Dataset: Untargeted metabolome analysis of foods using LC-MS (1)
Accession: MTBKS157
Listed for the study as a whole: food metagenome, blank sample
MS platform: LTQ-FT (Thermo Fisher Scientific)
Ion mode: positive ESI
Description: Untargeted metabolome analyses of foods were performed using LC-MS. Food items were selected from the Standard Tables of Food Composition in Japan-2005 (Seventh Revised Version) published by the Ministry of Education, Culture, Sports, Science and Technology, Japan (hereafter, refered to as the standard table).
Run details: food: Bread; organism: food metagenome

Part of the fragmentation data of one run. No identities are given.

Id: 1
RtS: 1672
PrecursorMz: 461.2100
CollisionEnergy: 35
mz_array: [194.035, 231.127, 242.162, 267.249, 271.257, 339.418, 356.397, 360.900, 378.940, 387.654, 397.394, 398.090, 407.219, 411.209, 412.396, 425.151, 438.960, 439.987, 442.500, 443.338, 444.339, 447.758, 449.998, 450.720, 451.788, 452.418, 453.043, 453.975]
intensity_array: [6, 8, 100, 7, 5, 7, 5, 7, 13, 9, 11, 10, 7, 12, 41, 8, 8, 8, 13, 53, 5, 65, 5, 25, 35, 10, 21, 36]

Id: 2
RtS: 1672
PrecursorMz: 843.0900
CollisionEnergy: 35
mz_array: [440.133, 676.812, 681.698, 713.844, 723.548, 746.805, 749.544, 772.379, 786.791, 809.790, 824.328, 828.526]
intensity_array: [17, 8, 83, 100, 19, 32, 67, 17, 22, 19, 18, 46]

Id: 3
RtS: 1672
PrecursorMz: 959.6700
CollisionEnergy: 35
mz_array: [521.320, 712.056, 928.864, 940.888]
intensity_array: [83, 83, 100, 100]

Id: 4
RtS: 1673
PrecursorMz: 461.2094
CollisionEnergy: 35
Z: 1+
mz_array: [209.157, 231.077, 242.186, 244.917, 317.984, 343.178, 356.376, 371.357, 380.263, 401.058, 403.484, 410.910, 415.105, 417.247, 418.983, 436.041, 437.729, 440.954, 443.007, 444.363, 447.201, 448.431, 451.744, 452.768, 454.319]
intensity_array: [6, 10, 100, 5, 2, 7, 2, 2, 6, 4, 3, 11, 8, 2, 3, 4, 2, 17, 20, 3, 2, 8, 17, 9, 5]

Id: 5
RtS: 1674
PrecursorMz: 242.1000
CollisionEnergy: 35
mz_array: [111.989, 153.017, 200.921, 224.064, 225.276]
intensity_array: [20, 36, 11, 100, 15]

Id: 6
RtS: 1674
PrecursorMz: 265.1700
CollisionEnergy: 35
mz_array: [120.911, 129.085, 130.879, 141.061, 151.138, 153.072, 166.058, 195.034, 207.010, 219.165, 220.074, 221.074, 227.043, 229.161, 234.824, 237.120, 239.150, 247.077, 250.151, 257.144]
intensity_array: [7, 3, 4, 4, 8, 3, 10, 6, 3, 25, 100, 11, 4, 19, 7, 13, 7, 60, 40, 8]

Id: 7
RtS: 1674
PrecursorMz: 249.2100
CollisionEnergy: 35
mz_array: [114.924, 152.044, 173.073, 174.950, 190.922, 192.138, 193.046, 202.973, 218.158, 221.141, 231.104]
intensity_array: [26, 3, 100, 7, 2, 2, 4, 2, 3, 2, 28]

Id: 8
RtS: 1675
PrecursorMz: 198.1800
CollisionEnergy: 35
mz_array: [67.097, 79.031, 80.917, 83.031, 90.893, 92.994, 95.046, 95.934, 96.924, 97.935, 99.878, 106.854, 111.064, 121.040, 123.936, 125.114, 127.970, 135.017, 155.013, 156.856, 162.008, 162.944, 170.192, 179.163, 180.030, 181.007, 189.067, 191.064]
intensity_array: [7, 7, 9, 10, 4, 7, 10, 6, 21, 4, 9, 20, 16, 24, 15, 10, 6, 6, 4, 26, 7, 21, 10, 7, 100, 11, 4, 3]

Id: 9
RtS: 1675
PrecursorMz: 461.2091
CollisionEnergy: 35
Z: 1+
mz_array: [156.139, 216.076, 230.934, 232.985, 242.143, 298.012, 329.378, 338.172, 345.411, 388.058, 397.087, 412.476, 415.095, 419.263, 420.364, 424.033, 429.201, 435.779, 440.290, 442.662, 443.281, 444.383, 447.478, 450.169, 452.430]
intensity_array: [3, 3, 3, 3, 100, 3, 5, 11, 3, 5, 3, 5, 24, 5, 4, 6, 9, 5, 9, 5, 4, 2, 10, 6, 8]

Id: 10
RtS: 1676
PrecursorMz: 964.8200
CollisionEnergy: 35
mz_array: [753.422, 784.041, 787.818, 832.438, 834.832, 854.598, 867.198, 903.222, 914.998, 946.011]
intensity_array: [38, 60, 32, 47, 46, 38, 15, 29, 19, 100]

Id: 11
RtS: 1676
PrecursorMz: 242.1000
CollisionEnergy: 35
mz_array: [111.876, 153.009, 179.992, 200.780, 214.142, 224.085, 225.175]
intensity_array: [18, 27, 3, 12, 2, 100, 16]

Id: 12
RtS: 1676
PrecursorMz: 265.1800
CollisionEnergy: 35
mz_array: [78.972, 149.097, 161.165, 169.006, 189.186, 204.766, 218.826, 220.073, 223.946, 235.203, 236.896, 247.168]
intensity_array: [7, 6, 18, 5, 11, 3, 100, 81, 63, 7, 5, 72]

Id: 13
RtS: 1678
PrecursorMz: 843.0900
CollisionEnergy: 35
mz_array: [398.371, 573.176, 680.851, 730.665, 787.863, 824.441, 825.449, 829.623]
intensity_array: [11, 18, 64, 37, 100, 54, 43, 24]

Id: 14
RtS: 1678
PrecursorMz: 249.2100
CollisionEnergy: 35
mz_array: [100.886, 113.881, 158.958, 172.929, 175.081, 193.082, 203.129, 204.916, 221.004, 231.062]
intensity_array: [5, 2, 7, 100, 4, 4, 8, 2, 9, 45]

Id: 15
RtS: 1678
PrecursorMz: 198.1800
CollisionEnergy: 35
mz_array: [68.993, 72.094, 72.925, 78.970, 80.882, 82.998, 85.951, 97.024, 99.977, 107.130, 110.955, 114.061, 120.957, 123.035, 123.944, 125.126, 128.054, 134.962, 138.974, 142.032, 152.168, 163.063, 180.025, 181.003]
intensity_array: [9, 2, 2, 6, 13, 16, 5, 31, 10, 7, 14, 8, 13, 2, 7, 9, 4, 2, 5, 7, 4, 11, 100, 5]

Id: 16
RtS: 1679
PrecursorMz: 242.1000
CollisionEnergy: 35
mz_array: [111.973, 152.945, 170.914, 201.064, 224.085, 225.192]
intensity_array: [23, 31, 3, 3, 100, 9]

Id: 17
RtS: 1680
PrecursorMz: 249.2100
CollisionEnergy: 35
mz_array: [172.912, 175.067, 176.968, 186.975, 190.983, 193.223, 203.008, 204.846, 212.783, 220.925, 231.065, 240.297, 241.303]
intensity_array: [100, 5, 4, 3, 3, 3, 4, 4, 3, 4, 17, 3, 3]

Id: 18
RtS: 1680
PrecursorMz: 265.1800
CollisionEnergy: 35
mz_array: [95.085, 96.896, 99.956, 110.857, 147.080, 174.945, 209.031, 215.861, 219.171, 220.016, 221.253, 229.194, 234.749, 237.268, 244.069, 246.965, 248.035, 252.716, 256.246]
intensity_array: [28, 18, 7, 9, 6, 35, 31, 20, 41, 100, 8, 25, 8, 26, 37, 95, 47, 14, 13]

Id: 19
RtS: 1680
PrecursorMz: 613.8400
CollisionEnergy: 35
mz_array: [233.240, 375.209, 407.249, 433.318, 435.229, 468.269, 469.168, 483.963, 515.236, 523.077, 554.999, 558.913, 574.549, 578.474, 579.732, 584.103, 586.931, 589.571, 590.660, 595.521, 596.441, 597.269, 598.036, 599.542, 601.511, 603.725, 604.729, 605.541]
intensity_array: [4, 17, 7, 15, 9, 4, 7, 5, 24, 21, 3, 28, 7, 7, 13, 29, 10, 18, 13, 39, 25, 6, 20, 19, 11, 100, 21, 12]

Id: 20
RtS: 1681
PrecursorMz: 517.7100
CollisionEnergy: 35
mz_array: [270.083, 331.405, 369.064, 371.449, 376.983, 379.316, 387.127, 427.197, 437.076, 439.400, 453.556, 454.423, 463.096, 474.394, 475.849, 476.548, 479.081, 481.302, 482.485, 488.878, 492.562, 496.286, 499.479, 500.441, 506.099, 507.127, 508.660, 509.535]
intensity_array: [43, 14, 12, 14, 42, 30, 27, 34, 43, 16, 34, 18, 46, 50, 14, 42, 15, 14, 19, 34, 25, 68, 69, 20, 73, 45, 100, 52]

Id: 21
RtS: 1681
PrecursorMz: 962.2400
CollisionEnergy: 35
mz_array: [375.000, 821.028, 844.517, 934.478]
intensity_array: [13, 22, 100, 48]

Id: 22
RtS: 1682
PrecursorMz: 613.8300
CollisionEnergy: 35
mz_array: [271.282, 350.041, 351.307, 373.268, 410.409, 433.202, 467.253, 493.129, 508.985, 514.289, 515.297, 516.334, 523.671, 532.333, 548.288, 556.221, 571.898, 575.104, 576.995, 577.790, 578.481, 586.685, 595.463, 596.089, 597.375, 601.468, 604.286, 605.436]
intensity_array: [10, 14, 10, 6, 6, 4, 11, 18, 29, 3, 26, 3, 6, 34, 10, 26, 7, 15, 14, 3, 24, 82, 71, 100, 68, 52, 15, 8]

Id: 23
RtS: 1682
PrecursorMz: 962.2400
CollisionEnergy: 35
mz_array: [743.233, 772.322, 819.998, 831.960, 864.154, 902.674]
intensity_array: [57, 61, 16, 100, 35, 38]

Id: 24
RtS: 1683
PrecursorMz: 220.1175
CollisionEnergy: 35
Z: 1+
mz_array: [89.919, 90.928, 116.036, 175.081, 185.108, 203.073, 204.032]
intensity_array: [15, 8, 3, 15, 26, 100, 4]

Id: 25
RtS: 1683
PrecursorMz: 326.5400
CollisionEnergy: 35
mz_array: [132.143, 194.182, 200.813, 214.762, 217.084, 223.090, 227.199, 232.992, 235.984, 244.289, 250.798, 254.317, 260.253, 264.085, 268.902, 270.086, 273.246, 278.121, 282.974, 285.351, 290.286, 297.011, 305.214, 308.275, 309.236, 315.329, 315.935, 318.690]
intensity_array: [10, 20, 9, 100, 6, 5, 11, 12, 5, 14, 36, 8, 6, 5, 50, 62, 6, 10, 80, 15, 15, 8, 15, 76, 52, 35, 13, 13]

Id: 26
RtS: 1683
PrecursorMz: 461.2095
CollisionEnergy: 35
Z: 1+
mz_array: [162.993, 242.235, 243.066, 286.017, 288.905, 328.094, 345.242, 346.972, 361.241, 367.699, 374.349, 407.004, 415.848, 418.217, 429.205, 430.526, 433.807, 444.100, 445.314, 450.325, 451.301, 453.137, 454.131]
intensity_array: [3, 62, 92, 4, 5, 3, 11, 8, 6, 6, 5, 9, 11, 11, 5, 10, 15, 100, 5, 16, 49, 31, 18]

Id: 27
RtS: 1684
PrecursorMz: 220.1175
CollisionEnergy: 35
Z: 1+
mz_array: [89.979, 115.995, 174.041, 184.090, 202.053]
intensity_array: [20, 3, 4, 24, 100]

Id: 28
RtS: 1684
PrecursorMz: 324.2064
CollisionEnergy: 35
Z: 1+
mz_array: [212.131, 268.221]
intensity_array: [2, 100]

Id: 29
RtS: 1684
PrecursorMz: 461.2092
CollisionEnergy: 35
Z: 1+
mz_array: [242.108, 243.216, 300.261, 315.288, 330.190, 369.247, 370.924, 372.858, 375.209, 381.822, 384.412, 385.394, 386.088, 402.990, 424.014, 426.506, 429.433, 430.155, 431.171, 436.688, 439.318, 442.111, 444.193, 445.011, 449.038, 450.222, 451.999, 453.687]
intensity_array: [100, 92, 12, 9, 12, 9, 38, 20, 15, 14, 13, 14, 19, 15, 27, 30, 28, 37, 11, 15, 32, 23, 80, 43, 15, 16, 37, 13]

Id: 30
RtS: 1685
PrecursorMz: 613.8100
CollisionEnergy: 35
mz_array: [299.015, 360.018, 451.493, 481.797, 515.239, 544.264, 549.348, 552.445, 559.423, 564.017, 567.187, 578.820, 589.192, 592.850, 595.328, 599.592]
intensity_array: [4, 10, 8, 10, 23, 58, 5, 10, 4, 100, 10, 14, 33, 44, 34, 46]

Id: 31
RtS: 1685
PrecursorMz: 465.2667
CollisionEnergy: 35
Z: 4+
mz_array: [324.843, 365.944, 380.095, 436.886, 439.782, 443.384, 445.328, 446.175, 451.301, 452.605, 453.356, 454.572, 456.806, 494.295, 517.025, 533.597, 534.247, 538.589, 539.531, 577.969, 579.975, 580.874, 582.436, 585.845, 589.121, 589.931, 636.165, 645.576]
intensity_array: [4, 4, 4, 7, 3, 6, 4, 4, 4, 11, 4, 4, 100, 5, 4, 7, 4, 9, 13, 4, 6, 6, 14, 4, 71, 12, 5, 5]

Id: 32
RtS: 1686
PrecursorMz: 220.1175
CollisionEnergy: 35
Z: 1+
mz_array: [89.922, 115.957, 174.126, 184.023, 202.009]
intensity_array: [16, 4, 4, 26, 100]

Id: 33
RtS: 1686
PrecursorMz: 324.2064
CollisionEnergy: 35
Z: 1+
mz_array: [212.088, 268.227]
intensity_array: [2, 100]

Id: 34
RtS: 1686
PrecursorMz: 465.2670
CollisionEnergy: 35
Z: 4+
mz_array: [319.489, 324.880, 435.072, 437.116, 440.271, 443.859, 445.467, 447.174, 447.913, 450.196, 452.228, 454.116, 456.807, 458.010, 527.999, 529.753, 533.749, 538.557, 539.732, 576.312, 580.120, 582.254, 585.780, 589.122, 590.331, 626.411, 645.708, 744.824]
intensity_array: [3, 5, 4, 4, 3, 4, 7, 4, 6, 7, 18, 5, 100, 6, 3, 4, 7, 22, 9, 5, 12, 11, 14, 84, 12, 4, 8, 4]

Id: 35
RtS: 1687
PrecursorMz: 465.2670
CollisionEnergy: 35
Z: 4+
mz_array: [303.013, 324.423, 361.172, 384.422, 387.068, 437.057, 439.720, 447.785, 448.656, 450.131, 451.281, 452.418, 454.610, 455.291, 456.769, 458.700, 538.545, 539.492, 558.798, 575.771, 579.790, 580.616, 582.549, 589.156, 590.319, 627.119, 645.547, 646.517]
intensity_array: [4, 7, 5, 6, 11, 6, 4, 14, 6, 10, 8, 28, 9, 5, 100, 6, 13, 24, 4, 6, 11, 8, 9, 83, 9, 5, 13, 6]

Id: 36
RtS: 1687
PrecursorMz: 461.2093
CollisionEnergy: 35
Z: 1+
mz_array: [141.116, 215.268, 238.285, 242.084, 243.114, 250.826, 299.909, 319.047, 324.901, 363.158, 365.203, 367.767, 397.208, 400.665, 401.739, 403.069, 410.023, 416.126, 426.304, 429.797, 435.811, 439.126, 439.768, 442.656, 444.257, 445.354, 450.153, 455.274]
intensity_array: [5, 7, 2, 62, 100, 3, 3, 2, 3, 5, 7, 7, 5, 6, 3, 19, 17, 3, 10, 20, 9, 78, 17, 5, 16, 40, 10, 2]

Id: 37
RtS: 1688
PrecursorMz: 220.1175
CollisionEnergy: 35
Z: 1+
mz_array: [115.954, 174.078, 184.086, 202.022]
intensity_array: [3, 4, 28, 100]

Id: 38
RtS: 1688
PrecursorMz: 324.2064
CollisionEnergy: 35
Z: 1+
mz_array: [212.117, 268.215]
intensity_array: [3, 100]

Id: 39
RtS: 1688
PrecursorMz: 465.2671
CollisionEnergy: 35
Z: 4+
mz_array: [289.819, 324.548, 327.557, 381.529, 418.095, 419.129, 436.850, 443.813, 447.469, 448.360, 452.362, 456.081, 456.792, 457.913, 538.525, 539.715, 570.609, 576.281, 579.789, 580.531, 582.199, 585.759, 589.097, 589.962, 626.701, 635.224, 645.806, 1825.704]
intensity_array: [4, 5, 4, 5, 4, 4, 4, 4, 8, 7, 34, 7, 100, 6, 20, 14, 5, 8, 7, 8, 7, 8, 78, 10, 4, 5, 11, 5]

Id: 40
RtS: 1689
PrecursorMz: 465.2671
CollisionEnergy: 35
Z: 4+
mz_array: [315.517, 324.380, 333.123, 380.532, 393.046, 439.548, 448.126, 448.918, 450.545, 452.167, 452.828, 454.733, 456.760, 494.254, 532.501, 534.273, 538.683, 539.509, 546.989, 580.138, 580.913, 582.060, 585.472, 589.093, 590.207, 636.269, 645.668, 1840.387]
intensity_array: [3, 4, 3, 3, 5, 6, 5, 3, 4, 17, 7, 6, 100, 3, 3, 3, 15, 6, 3, 10, 4, 4, 4, 60, 7, 3, 5, 4]

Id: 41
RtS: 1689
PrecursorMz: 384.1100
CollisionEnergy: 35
mz_array: [188.081, 252.157, 320.225, 374.952]
intensity_array: [2, 100, 3, 5]

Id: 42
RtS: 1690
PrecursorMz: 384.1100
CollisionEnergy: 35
mz_array: [252.081, 361.714, 366.038]
intensity_array: [100, 2, 2]

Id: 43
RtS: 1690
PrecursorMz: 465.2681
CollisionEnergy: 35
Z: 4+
mz_array: [319.153, 324.633, 361.302, 423.572, 447.570, 448.195, 450.213, 451.098, 452.339, 454.784, 456.352, 456.957, 457.775, 485.080, 538.493, 539.552, 540.170, 576.179, 579.678, 580.629, 582.568, 586.089, 589.145, 590.185, 635.161, 645.478, 646.095, 744.774]
intensity_array: [9, 9, 8, 6, 18, 11, 6, 5, 18, 7, 29, 91, 10, 5, 23, 18, 6, 6, 15, 8, 8, 8, 100, 11, 6, 6, 11, 6]

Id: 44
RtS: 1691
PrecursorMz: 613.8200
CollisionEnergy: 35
mz_array: [184.051, 393.078, 433.358, 443.196, 450.481, 452.162, 470.044, 483.966, 511.109, 515.222, 542.325, 544.239, 545.630, 567.086, 572.716, 573.914, 577.880, 579.564, 580.925, 586.851, 592.812, 595.247, 596.066, 596.858, 599.003, 600.392, 601.298, 604.194]
intensity_array: [13, 11, 12, 16, 13, 8, 10, 32, 10, 40, 40, 25, 100, 25, 14, 16, 8, 32, 11, 26, 70, 62, 57, 32, 23, 45, 97, 55]

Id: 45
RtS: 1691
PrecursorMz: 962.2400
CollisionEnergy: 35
mz_array: [907.702, 925.691, 944.781]
intensity_array: [14, 78, 100]

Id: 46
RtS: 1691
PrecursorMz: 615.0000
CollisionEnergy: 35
mz_array: [187.180, 214.966, 220.079, 513.820, 533.425, 534.988, 552.497, 555.613, 561.430, 562.222, 566.261, 570.227, 576.089, 578.906, 579.647, 580.367, 585.289, 585.997, 586.825, 589.955, 592.030, 592.694, 599.843, 601.043, 601.748, 602.907, 605.298, 606.574]
intensity_array: [7, 20, 12, 9, 7, 10, 15, 14, 22, 7, 7, 11, 34, 16, 28, 11, 100, 10, 13, 15, 9, 17, 21, 12, 12, 19, 12, 19]

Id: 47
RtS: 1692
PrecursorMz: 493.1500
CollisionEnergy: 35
mz_array: [229.282, 270.096, 313.189, 331.150, 345.068, 363.085, 380.317, 386.081, 433.832, 447.771, 449.545, 457.229, 475.221, 481.312, 482.688, 483.972]
intensity_array: [4, 2, 3, 3, 41, 22, 3, 5, 2, 6, 3, 41, 100, 2, 3, 4]

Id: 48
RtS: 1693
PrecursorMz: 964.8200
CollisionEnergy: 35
mz_array: [323.141, 398.049, 488.063, 555.128, 914.923, 926.093, 937.791, 946.584]
intensity_array: [37, 11, 15, 14, 29, 27, 53, 100]

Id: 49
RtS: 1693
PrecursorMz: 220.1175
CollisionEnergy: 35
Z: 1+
mz_array: [89.985, 90.899, 115.952, 175.079, 183.996, 184.990, 192.884, 202.023, 203.120]
intensity_array: [14, 7, 2, 34, 2, 27, 2, 12, 100]

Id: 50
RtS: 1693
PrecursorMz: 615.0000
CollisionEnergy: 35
mz_array: [215.066, 508.604, 514.166, 515.740, 521.024, 524.113, 533.311, 538.421, 553.941, 559.965, 561.543, 562.986, 566.750, 569.480, 575.839, 579.430, 580.198, 582.873, 583.782, 585.229, 586.232, 591.229, 593.206, 596.755, 597.521, 599.932, 604.822, 606.123]
intensity_array: [22, 9, 40, 11, 20, 17, 12, 23, 10, 21, 51, 12, 22, 17, 41, 38, 30, 21, 13, 100, 49, 16, 17, 47, 39, 19, 9, 12]

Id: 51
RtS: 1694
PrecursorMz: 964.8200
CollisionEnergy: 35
mz_array: [698.382, 705.405, 712.285, 838.279]
intensity_array: [100, 69, 34, 87]
